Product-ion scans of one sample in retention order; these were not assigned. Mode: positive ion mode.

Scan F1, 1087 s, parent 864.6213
strong (>30%): 679.5259 806.6064
medium (5-30%): 521.5009 522.5067 846.6749
weak (<5%): 520.5145

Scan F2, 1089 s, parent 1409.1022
strong (>30%): 703.5519 706.5199 889.5938
medium (5-30%): 704.5703 705.6080 720.5278 886.5992 887.6365 888.7440
weak (<5%): 685.5919 717.5583

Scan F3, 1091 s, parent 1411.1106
strong (>30%): 703.6204 704.6261 706.6353 707.6278 889.6344 890.6980
medium (5-30%): 705.7174 708.6248 721.6855 891.6926
weak (<5%): 717.6373 718.6479 719.8694 720.6141 887.7297

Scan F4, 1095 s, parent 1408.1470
strong (>30%): 703.6160 704.6323 705.6348 886.6606 887.7332 888.7344
weak (<5%): 685.5607 686.5887 717.6125 718.7386

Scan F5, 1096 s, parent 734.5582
strong (>30%): 184.0281
medium (5-30%): 185.0317 186.0365

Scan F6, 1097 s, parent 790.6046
strong (>30%): 649.4897 732.5074
medium (5-30%): 605.5118
weak (<5%): 604.5245

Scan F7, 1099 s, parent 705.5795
strong (>30%): 184.0733
medium (5-30%): 185.0769 186.0776

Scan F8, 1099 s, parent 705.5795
strong (>30%): 184.0670 185.0450
medium (5-30%): 186.0545 687.5770

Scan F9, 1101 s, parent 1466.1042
strong (>30%): 732.5736 733.5631 734.5433
medium (5-30%): 746.5525 747.5605 748.5635 916.6241 1407.0544
weak (<5%): 915.6075 917.6804

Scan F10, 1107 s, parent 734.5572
strong (>30%): 184.0289
medium (5-30%): 185.0051 186.0097

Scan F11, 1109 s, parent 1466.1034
strong (>30%): 732.6083 733.6138 734.6158
medium (5-30%): 746.5980 747.6117 748.6063 916.7323 1407.2264
weak (<5%): 915.6927 917.6443

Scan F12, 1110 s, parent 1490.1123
strong (>30%): 732.5288 758.5291
medium (5-30%): 746.5595 772.5408 941.5914
weak (<5%): 915.6545 1430.9915

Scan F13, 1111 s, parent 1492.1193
strong (>30%): 732.5367 733.5465 734.6219 758.5566 759.5670 760.5533
medium (5-30%): 746.6793 747.5551 748.6288 772.6127 773.6655 774.6637 916.6329 942.6447 943.6567 1433.0677
weak (<5%): 915.6063 917.6689 941.7529

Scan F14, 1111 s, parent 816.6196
strong (>30%): 631.6062 675.5752 758.6067
medium (5-30%): 629.6147 630.6277 757.5015
weak (<5%): 476.3513 718.7455 756.4586

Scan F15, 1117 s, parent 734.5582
strong (>30%): 184.0888
medium (5-30%): 185.0547 186.0292

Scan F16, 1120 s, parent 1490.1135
strong (>30%): 732.5793 758.5994
medium (5-30%): 746.5790 772.6098 915.7336 941.7345 1431.1035

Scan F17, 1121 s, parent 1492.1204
strong (>30%): 732.5957 733.6006 734.6175 758.6262 759.6337 760.6517
medium (5-30%): 746.7037 747.6187 748.6760 772.6448 773.6721 774.6473 916.7068 942.7380 1433.2173
weak (<5%): 917.8241 943.7327

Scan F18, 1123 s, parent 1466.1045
strong (>30%): 732.5402 733.5269 734.5216
medium (5-30%): 746.5497 747.5262 748.5234 916.6862 1406.9717
weak (<5%): 915.5903 917.6711

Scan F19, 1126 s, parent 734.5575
strong (>30%): 184.0816
medium (5-30%): 185.0714 186.0876

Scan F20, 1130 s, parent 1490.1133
strong (>30%): 732.5073 758.5075
medium (5-30%): 746.5988 772.5851 941.6074 1431.0096
weak (<5%): 915.6458

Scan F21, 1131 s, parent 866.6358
strong (>30%): 808.5995
medium (5-30%): 540.5570 541.5200 542.5947 681.6813
weak (<5%): 703.7888 704.6492

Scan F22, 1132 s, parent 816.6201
strong (>30%): 631.5625 675.5078 758.5580
medium (5-30%): 630.5420
weak (<5%): 389.3799 629.5194 757.6702

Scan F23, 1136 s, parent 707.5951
strong (>30%): 184.0734
medium (5-30%): 185.0770 186.0777

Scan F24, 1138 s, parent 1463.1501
strong (>30%): 705.5366 758.5468 941.5814
medium (5-30%): 772.5166
weak (<5%): 719.5840 888.5679

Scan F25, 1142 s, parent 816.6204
strong (>30%): 631.5555 675.5261 758.5916
medium (5-30%): 630.5722
weak (<5%): 629.4150

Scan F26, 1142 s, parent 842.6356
strong (>30%): 657.5836 784.6297
medium (5-30%): 655.6981 656.8121 701.5887 783.8667
weak (<5%): 782.7266

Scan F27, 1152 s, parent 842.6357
strong (>30%): 657.6979 784.6380
medium (5-30%): 701.6482 783.5120
weak (<5%): 655.5427 656.6553 659.5850

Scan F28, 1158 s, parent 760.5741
strong (>30%): 184.0262
medium (5-30%): 185.0051 185.9785

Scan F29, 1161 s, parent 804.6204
strong (>30%): 184.0733 457.2038
medium (5-30%): 343.1942 377.3064 475.2141 625.4921 663.5355
weak (<5%): 121.1020 141.0800 175.7926 185.7991 374.1636 427.9295 480.3819 489.2408 674.8261 747.5284 773.5302

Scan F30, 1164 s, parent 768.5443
strong (>30%): 146.9818 563.5032 585.4847
medium (5-30%): 184.0733 339.2892 340.2924 627.5254 709.4778 768.5511
weak (<5%): 95.0852 203.1795 341.2960 453.2388 626.5232

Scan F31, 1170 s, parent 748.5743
strong (>30%): 184.0390
medium (5-30%): 185.0401 186.0226 364.2266
weak (<5%): 385.3075 624.5181 730.6021

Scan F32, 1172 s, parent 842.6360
strong (>30%): 657.6486 701.6096 784.6262
medium (5-30%): 656.6882
weak (<5%): 655.6104 702.4953 783.2975

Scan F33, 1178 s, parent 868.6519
strong (>30%): 727.5329 810.6079
medium (5-30%): 682.6567 683.6277
weak (<5%): 584.2137 808.5984

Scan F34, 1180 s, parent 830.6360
strong (>30%): 771.6079 772.6310
medium (5-30%): 631.6610 644.7180 645.7220 647.6031 688.8678 689.7064 770.6105 787.4949
weak (<5%): 504.5679 505.4560 643.7609 675.6011 701.7173 743.6453 794.7816

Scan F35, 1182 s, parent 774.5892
strong (>30%): 184.0438 390.2806
medium (5-30%): 185.0383 186.0349 385.2552 650.5865 756.6883
weak (<5%): 649.5909

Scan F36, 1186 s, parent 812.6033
strong (>30%): 184.0571
medium (5-30%): 185.0401 207.9578 627.5377 725.5686
weak (<5%): 186.0322 605.5308 714.5037

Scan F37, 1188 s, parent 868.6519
strong (>30%): 683.6270 727.6093 810.5511
medium (5-30%): 584.2767 681.6943 682.6376 786.3639 809.5300 868.6471
weak (<5%): 441.3676 564.2382 590.9564 767.4380 808.5750 851.4688

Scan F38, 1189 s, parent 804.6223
strong (>30%): 184.0733 663.5343
medium (5-30%): 95.0853 279.2680 341.1788 369.2100 619.5670
weak (<5%): 91.0540 93.0694 97.1008 107.0854 109.1007 119.0852 121.1010 124.9998 131.0854 133.1008 135.1170 145.1009 149.1324 353.3055 605.5457

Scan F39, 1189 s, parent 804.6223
strong (>30%): 619.5741 663.5800 746.6175 761.4659
weak (<5%): 184.0440 605.5677 745.6105

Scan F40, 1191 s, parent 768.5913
strong (>30%): 184.0675 627.5274
medium (5-30%): 625.6094 626.6008 709.4857
weak (<5%): 585.4563

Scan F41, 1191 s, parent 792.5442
strong (>30%): 184.0733
medium (5-30%): 365.3052 651.5347
weak (<5%): 95.0853 109.1011 119.0855 121.1012 124.9999 133.1012 203.1794 264.2686 607.5572

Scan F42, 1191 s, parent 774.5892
strong (>30%): 184.0373
medium (5-30%): 185.0127 186.0108 390.2621
weak (<5%): 385.2774 650.5582 756.6072

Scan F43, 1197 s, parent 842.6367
strong (>30%): 657.5861 784.5527
medium (5-30%): 656.7145 701.5438
weak (<5%): 655.6483 783.5991 799.4694

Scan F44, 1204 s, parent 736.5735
strong (>30%): 184.0734
medium (5-30%): 185.0770 186.0777

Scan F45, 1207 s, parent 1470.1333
strong (>30%): 734.5917 735.5805 736.5585
medium (5-30%): 748.5476 749.5805 750.5854 918.6501 1411.1077
weak (<5%): 917.6536 919.6582

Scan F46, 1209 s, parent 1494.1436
strong (>30%): 734.5936 760.6108
medium (5-30%): 748.6044 774.6120 917.5986 943.6431 1435.1698

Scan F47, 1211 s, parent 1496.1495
strong (>30%): 734.5991 735.6033 736.5919 760.6282 761.6441 762.6339
medium (5-30%): 748.5916 749.6274 750.6135 774.6124 775.6204 776.6432 918.6881 945.6746 1437.2004
weak (<5%): 820.7360 917.7240 919.6558 943.5775 944.7108 1436.3507

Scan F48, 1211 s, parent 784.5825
strong (>30%): 184.0359 724.5352
medium (5-30%): 600.5245 601.6167 723.4825 725.5141

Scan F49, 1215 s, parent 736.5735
strong (>30%): 184.0229
medium (5-30%): 185.0056 186.0069

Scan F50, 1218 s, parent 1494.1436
strong (>30%): 734.5950 760.6222
medium (5-30%): 748.6890 774.6473 917.7279 943.6635 1435.2064
weak (<5%): 944.9053

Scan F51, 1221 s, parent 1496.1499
strong (>30%): 734.6487 735.6498 736.6499 760.6715 761.6436 762.6461
medium (5-30%): 748.7279 749.6688 774.8227 775.6772 776.6611 944.8380 1437.2169
weak (<5%): 750.7797 917.7263 918.7356 919.6951 943.7903 945.7778 1436.5748

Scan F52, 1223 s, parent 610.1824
strong (>30%): 355.0703
medium (5-30%): 149.0449 221.0845 239.0950 266.9991 281.0511 285.0097 299.0618 400.9849 415.0369 418.9957
weak (<5%): 147.0657 167.0555 225.0430 344.9762 489.0555

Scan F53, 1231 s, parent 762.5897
strong (>30%): 184.1130 185.0782
medium (5-30%): 186.1052

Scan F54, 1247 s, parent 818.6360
strong (>30%): 677.6016 760.6389
medium (5-30%): 633.7487 759.6743
weak (<5%): 676.5765

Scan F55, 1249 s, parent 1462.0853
strong (>30%): 577.5824 603.5329 718.4584 744.5047
weak (<5%): 604.2839 719.1230

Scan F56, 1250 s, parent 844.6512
strong (>30%): 703.5260 786.5272
medium (5-30%): 659.6771

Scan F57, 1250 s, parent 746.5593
strong (>30%): 184.0734 605.5417
medium (5-30%): 185.0771 603.5344 604.5377
weak (<5%): 265.2533 266.2561

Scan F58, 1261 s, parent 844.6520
strong (>30%): 703.6824 786.6823
medium (5-30%): 184.1325 659.7906
weak (<5%): 550.4254

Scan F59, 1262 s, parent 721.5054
strong (>30%): 184.0734
medium (5-30%): 185.0769 245.0123 580.5381
weak (<5%): 278.8821 360.7703

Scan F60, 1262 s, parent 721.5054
strong (>30%): 184.1122 580.5610
medium (5-30%): 185.0270 186.0830 578.6073 579.5851
weak (<5%): 311.2902 480.3837 566.5203 581.4189 606.6261

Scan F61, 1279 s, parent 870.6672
strong (>30%): 812.5791
medium (5-30%): 685.6569 729.6200
weak (<5%): 788.5696

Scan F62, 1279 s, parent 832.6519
strong (>30%): 691.7133 773.6376 774.6429
medium (5-30%): 184.2191 649.7173 689.8709 690.5728 772.7108 789.5680
weak (<5%): 504.4244 506.4818 507.4528 528.5206 529.4407 629.5990 647.8432 665.2498 679.3553 745.5375 814.9901

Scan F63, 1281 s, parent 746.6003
strong (>30%): 184.0479 605.5675
medium (5-30%): 603.5684 604.6282
weak (<5%): 185.0116

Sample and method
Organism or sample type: Homo sapiens
Mass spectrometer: LTQ Orbitrap Velos
Material: cultured cells (lipid extract)
Method: positive ion mode lipidomics, LC-MS/MS
Time: 48 h post infection
Treatment: Zika virus infection
Strain: Huh7 cell line
Title: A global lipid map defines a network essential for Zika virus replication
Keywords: lipidomics, Zika virus
